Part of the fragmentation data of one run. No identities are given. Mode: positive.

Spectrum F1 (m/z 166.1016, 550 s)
105.9636:64 106.8529:129 149.0718:445 166.0978:999

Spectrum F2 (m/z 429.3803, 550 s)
80.9470:297 90.9744:251 125.9394:276 146.1090:493 158.9608:368 163.0800:339 178.0935:280 226.9520:305 233.1511:903 234.9814:602 289.2135:347 303.2711:209 331.3036:276 361.1992:585 395.7901:259 427.0893:192 427.3432:376 429.3830:999

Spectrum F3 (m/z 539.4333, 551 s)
196.0101:163 281.2882:204 282.2823:478 284.2879:136 299.3089:276 300.3158:174 304.8795:113 311.2873:145 364.8207:217 367.3881:184 400.8511:93 482.7556:220 504.4724:159 536.4483:72 537.3246:193 537.4016:88 537.5306:150 539.4258:999

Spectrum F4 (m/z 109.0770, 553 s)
108.0823:448 108.2856:55 108.6976:121 109.0786:999

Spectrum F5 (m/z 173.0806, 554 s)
122.7484:94 173.0797:999

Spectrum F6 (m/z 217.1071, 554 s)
200.9248:101 217.1069:999

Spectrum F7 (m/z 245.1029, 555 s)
80.9518:95 90.9798:111 124.0873:257 173.1176:100 202.8951:117 245.1037:999

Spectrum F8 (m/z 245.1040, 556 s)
107.9672:999 124.0906:855 157.1093:683 202.1039:582 205.1265:632

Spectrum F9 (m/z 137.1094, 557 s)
136.0774:603 137.0874:290 137.1093:999 137.1405:171

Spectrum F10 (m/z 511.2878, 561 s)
142.9395:999 142.9716:22 144.9367:30 160.9514:129 162.9464:47 226.9419:23 284.8686:26 312.9963:26 343.0576:26 380.8209:26 422.7916:26 441.2021:25 462.7553:26 469.3807:36 492.4845:35 509.3536:32 509.4242:41 511.2863:253

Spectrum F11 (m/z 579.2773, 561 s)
107.0844:44 164.9207:999 165.9224:57 166.9294:52 182.9353:56 210.9269:188 255.0565:43 255.2362:43 344.8093:37 373.2288:39 444.7935:50 466.7198:42 469.9031:68 511.3093:46 513.3759:41 514.9751:43 530.8250:36 577.4904:46

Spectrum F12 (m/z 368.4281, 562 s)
130.0411:105 207.1769:114 214.0569:23 222.9094:98 283.0277:82 303.2582:69 309.1297:69 366.3685:19 368.4270:999

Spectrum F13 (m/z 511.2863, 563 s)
142.9383:999 142.9890:15 143.9374:46 144.9304:36 160.8953:19 160.9484:150 178.9582:15 183.9647:22 195.1290:22 295.9184:21 353.1337:24 419.0634:17 448.8025:25 466.9361:18 469.3713:27 481.2822:16 509.4119:48 511.2857:307

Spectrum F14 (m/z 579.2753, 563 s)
142.9370:171 160.9697:29 164.9217:999 166.9281:67 182.9310:38 210.9277:155 212.9238:31 229.2146:37 314.2881:34 412.3902:40 449.4181:34 481.3502:37 511.3117:41 576.3107:32 577.3097:27 577.4357:31 577.4647:30 579.2687:149

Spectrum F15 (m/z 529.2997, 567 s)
142.9411:999 144.9312:88 145.0100:118 160.9543:70 190.9800:116 204.1767:116 206.8254:100 217.1933:149 342.2438:102 382.2070:81 481.2721:126 511.2806:560 511.3925:139 511.4535:97 512.2786:230 527.2513:91 527.4027:426 527.4360:222

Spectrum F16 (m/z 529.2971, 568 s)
142.9396:999 144.9350:287 202.1723:159 226.9590:126 243.1374:81 244.1438:222 277.1483:175 283.2313:299 433.2615:139 465.3996:45 486.9787:148 498.2433:108 501.3813:112 511.2780:476 512.2941:507 527.4177:373 529.2902:368

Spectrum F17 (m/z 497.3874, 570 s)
99.1088:110 303.9126:21 467.0816:67 497.3830:999

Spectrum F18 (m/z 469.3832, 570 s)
287.1779:69 450.2822:75 469.3784:999

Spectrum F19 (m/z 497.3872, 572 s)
127.1150:28 151.9127:11 268.2666:79 354.2777:29 497.3865:999

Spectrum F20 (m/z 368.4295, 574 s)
162.0645:84 168.0074:88 184.8885:60 193.0445:71 240.9160:90 243.2218:63 244.8675:37 257.2281:82 262.8985:15 366.3676:43 366.4266:85 368.4254:999

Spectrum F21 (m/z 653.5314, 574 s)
136.0485:58 176.1189:66 253.1025:37 271.1469:42 310.2906:55 360.8463:41 439.2791:50 559.7927:47 627.0731:42 635.4451:50 635.9578:35 650.4096:56 650.5731:59 651.0367:40 651.3932:34 651.5118:90 651.5697:50 653.5229:999

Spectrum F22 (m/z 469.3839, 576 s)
104.9717:413 158.8885:172 158.9664:585 215.2533:551 218.0945:448 235.1389:534 298.9174:336 300.8707:611 315.1538:508 410.2182:706 422.8010:999 426.8228:637 433.4322:844 454.9562:525 463.0461:207 467.2456:388 467.3481:448 467.3985:344

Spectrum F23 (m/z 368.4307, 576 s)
132.9922:689 162.1417:912 184.8969:931 204.1867:999 244.8368:854 258.2295:660 352.3699:504 366.1597:815

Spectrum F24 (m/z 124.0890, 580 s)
123.0915:106 123.1135:14 124.0363:20 124.0879:999

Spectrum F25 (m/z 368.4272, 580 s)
138.8699:11 140.1098:52 162.9702:55 184.8886:105 324.3605:51 366.4011:40 368.4219:999

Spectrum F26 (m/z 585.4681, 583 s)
212.2454:68 217.1215:75 301.2563:49 313.0626:95 327.2345:59 340.8428:38 342.8700:28 358.9543:76 383.8355:28 431.2590:70 434.2354:79 518.7706:82 521.7829:62 542.8056:48 582.4063:102 582.5031:50 582.8880:71 585.4653:999

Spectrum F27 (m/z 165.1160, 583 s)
109.0635:344 125.0835:224 149.0879:303 165.1133:999

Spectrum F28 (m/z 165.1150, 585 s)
124.0856:447 131.0878:341 148.0874:999

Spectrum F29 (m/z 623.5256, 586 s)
198.9558:45 244.9172:55 257.1369:59 313.0214:49 330.8867:48 340.8712:51 362.1967:48 380.9680:75 382.2390:42 404.1201:91 486.7436:42 504.8720:42 516.2427:98 533.3476:53 561.3885:48 621.4514:44 621.4995:120 623.5194:999

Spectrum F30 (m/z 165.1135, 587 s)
124.0811:827 125.0815:952 149.0953:999 165.1107:609

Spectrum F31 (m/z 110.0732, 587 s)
83.0448:43 110.0703:999

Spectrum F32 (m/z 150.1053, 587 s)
80.9499:329 133.0734:219 150.1020:999

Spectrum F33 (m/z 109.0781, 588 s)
109.0760:999 109.2351:42

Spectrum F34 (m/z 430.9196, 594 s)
90.9782:267 108.1237:51 158.9637:447 226.9516:999 227.8890:229 268.1125:185 282.8811:208 300.8831:275 322.8654:144 362.9338:164 364.8726:80 368.8708:372 414.8616:185 429.2435:336 429.3160:419

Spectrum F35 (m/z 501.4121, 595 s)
226.9524:270 278.8992:61 300.9289:77 305.8475:57 322.8614:61 323.8839:66 340.8828:112 366.8749:67 390.8456:117 390.9649:58 392.8406:84 396.3451:82 432.8103:67 436.8590:88 438.8527:53 482.3362:98 499.4225:73 501.4067:999

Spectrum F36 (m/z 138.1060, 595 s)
137.0419:135 137.1090:535 137.1637:139 138.1042:999

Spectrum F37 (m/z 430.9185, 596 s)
158.9655:107 226.9524:999 227.0047:78 227.9617:112 282.8497:72 282.8687:147 292.9894:83 300.8847:121 315.0847:86 368.8702:130 386.8842:56 429.3156:73

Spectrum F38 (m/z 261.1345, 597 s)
138.1025:49 161.0990:47 179.1014:41 201.1163:60 216.1775:67 261.1313:999

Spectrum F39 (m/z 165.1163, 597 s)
83.0585:110 94.0714:227 96.0807:277 107.0548:254 124.0684:321 124.0974:87 125.0846:274 125.1063:197 147.0960:999 148.0903:461 149.0865:381

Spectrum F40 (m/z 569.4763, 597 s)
83.0868:50 90.9768:81 158.9626:216 160.9680:56 226.9512:999 294.9298:117 320.8559:69 322.8706:52 340.8749:102 362.9256:448 364.9272:48 430.9152:243 431.9142:92 453.8116:58 458.8399:116 476.8168:74 490.8077:48 506.8095:111

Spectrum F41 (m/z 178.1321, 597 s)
90.9746:133 96.9987:87 114.9573:191 120.0804:52 124.0877:177 161.1684:166 178.1321:999

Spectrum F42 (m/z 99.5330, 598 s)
74.9364:18 78.0004:58 79.0184:391 80.0163:41 82.0134:47 88.0242:999 89.0187:45 92.0401:51 97.0097:183 97.0291:770 97.0623:21 98.0077:39

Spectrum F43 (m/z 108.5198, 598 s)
87.0070:273 89.9642:999 90.9512:137 98.0144:591

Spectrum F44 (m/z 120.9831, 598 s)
84.9606:999 85.9640:16 97.0293:12 102.9708:573 103.9753:13 120.9818:389

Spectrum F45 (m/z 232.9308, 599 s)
140.9155:131 148.9486:145 152.9499:159 159.9942:171 170.9663:178 174.9030:148 181.9157:190 185.9764:131 202.9182:188 204.9422:145 205.9533:217 214.9266:129 214.9377:154 218.9492:136 222.9330:145 228.9580:155 231.1450:166 232.9285:999

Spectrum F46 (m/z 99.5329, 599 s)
74.9364:20 79.0186:185 79.1112:11 87.0033:26 88.0235:999 88.1163:12 89.0275:26 91.0058:18 91.0294:29 96.0110:39 97.0289:583 98.0288:30

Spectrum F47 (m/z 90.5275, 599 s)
79.0179:270 87.9054:50 88.0237:999

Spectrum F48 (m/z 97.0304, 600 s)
79.0014:896 87.0093:999

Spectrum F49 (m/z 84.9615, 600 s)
84.9607:999

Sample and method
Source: Homo sapiens
Instrument: maXis
Material: facial skin swab
Method: C18 reverse phase, ESI positive, maXis
Extract: ethanol-water 1:1
Clinical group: healthy
Title: Shiseido skin samples
